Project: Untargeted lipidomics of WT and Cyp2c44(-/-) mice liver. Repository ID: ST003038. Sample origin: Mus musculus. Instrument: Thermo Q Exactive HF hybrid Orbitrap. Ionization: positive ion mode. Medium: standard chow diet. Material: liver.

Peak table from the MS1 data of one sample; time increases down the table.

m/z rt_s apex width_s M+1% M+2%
762.602 537 4.2e8 4 47 12
636.557 538 7.9e8 4 44 10
339.289 538 1.2e7 4 25 -
601.519 538 9.9e6 5 54 13
610.541 538 9.8e8 3 42 9
814.633 538 2.5e8 6 54 16
337.273 538 3.0e7 4 23 -
313.273 538 2.1e7 3 22 -
575.503 538 1.5e7 4 46 10
1203.046 538 1.3e7 3 80 41
1229.061 538 1.3e7 4 87 40
811.670 539 2.2e8 5 53 16
848.654 539 2.2e7 4 59 -
797.589 539 1.4e7 8 - -
785.654 540 3.7e8 5 50 14
759.639 541 6.2e8 5 49 13
746.571 541 8.8e7 4 48 12
840.649 541 3.2e7 5 54 -
804.591 542 2.0e7 4 56 -
712.589 542 1.7e7 4 48 -
720.555 542 1.1e7 5 44 10
686.573 542 2.3e8 4 47 24
285.221 542 1.6e8 5 21 2
566.551 542 5.3e7 4 41 9
802.633 542 5.2e7 4 51 14
772.586 542 4.7e7 5 47 15
780.591 542 3.2e7 6 48 -
592.566 542 1.6e7 4 40 9
850.670 542 1.4e7 4 56 11
890.665 542 1.2e7 4 60 -
644.562 542 1.1e7 4 45 -
831.696 543 4.0e7 5 56 15
824.654 543 2.8e7 4 51 -
776.617 543 2.6e7 4 50 14
758.571 543 1.7e7 18 53 -
828.649 543 1.4e7 8 50 16
714.604 543 1.3e7 5 50 14
605.584 543 1.1e7 3 - -
806.607 544 1.8e7 4 55 -
650.573 544 1.3e7 5 43 11
598.540 544 1.1e7 4 41 -
799.670 545 2.9e8 5 51 14
805.680 545 4.1e7 4 46 13
624.557 545 4.0e7 5 45 11
826.667 545 1.6e7 5 50 -
541.461 546 1.6e8 5 40 8
523.450 546 8.2e7 6 38 8
748.623 546 7.2e7 4 49 14
558.488 546 6.1e7 6 39 8
762.659 546 1.5e7 4 25 -
1098.942 546 1.0e7 3 82 31
773.655 546 5.2e8 4 49 13
842.664 547 2.6e7 6 50 15
866.665 547 2.0e7 4 56 -
730.576 547 1.3e7 4 49 27
664.697 547 1.0e7 3 47 -
662.573 548 8.1e8 4 45 12
816.649 548 1.3e8 4 52 15
341.305 548 1.6e7 4 21 -
645.546 548 1.3e7 4 47 12
269.226 548 9.8e6 3 21 -
790.634 549 6.3e7 4 47 14
569.493 549 1.9e7 4 37 9
577.518 549 1.4e7 4 45 8
1233.092 549 1.2e7 4 83 -
603.534 549 1.1e7 4 43 10
638.573 550 3.6e8 4 43 10
612.557 550 3.3e8 4 41 9
339.289 550 2.4e7 4 22 -
313.273 550 1.1e7 4 24 -
1207.077 550 1.0e7 4 75 -
813.685 550 1.5e9 5 52 15
586.540 550 1.6e7 5 36 7
203.417 550 9.9e6 5 15 -
787.670 553 1.6e9 6 50 14
1574.327 553 4.7e7 4 98 51
554.550 553 9.7e6 5 39 -
646.614 555 4.3e7 4 47 12
620.598 555 9.6e7 3 46 11
594.582 555 6.6e7 3 42 8
784.669 555 2.4e7 3 55 14
285.221 555 1.2e7 5 22 -
602.587 555 1.0e7 3 38 11
833.711 556 4.0e7 3 53 16
827.701 556 3.5e7 4 48 -
626.572 556 1.3e7 3 44 10
776.655 557 1.8e7 4 43 13
801.686 558 1.1e9 5 51 14
844.680 559 1.7e7 5 48 15
744.594 560 4.0e8 4 55 16
634.614 560 6.9e7 4 49 11
727.567 560 4.4e7 4 52 15
904.762 560 1.6e7 4 62 -
906.775 560 1.2e7 5 57 19
818.664 560 1.2e7 4 51 15
798.684 560 1.2e7 4 47 -
269.226 560 1.6e8 3 22 2
608.598 560 7.0e7 3 45 9
666.604 560 5.5e7 4 46 11
569.493 560 2.1e7 4 47 9
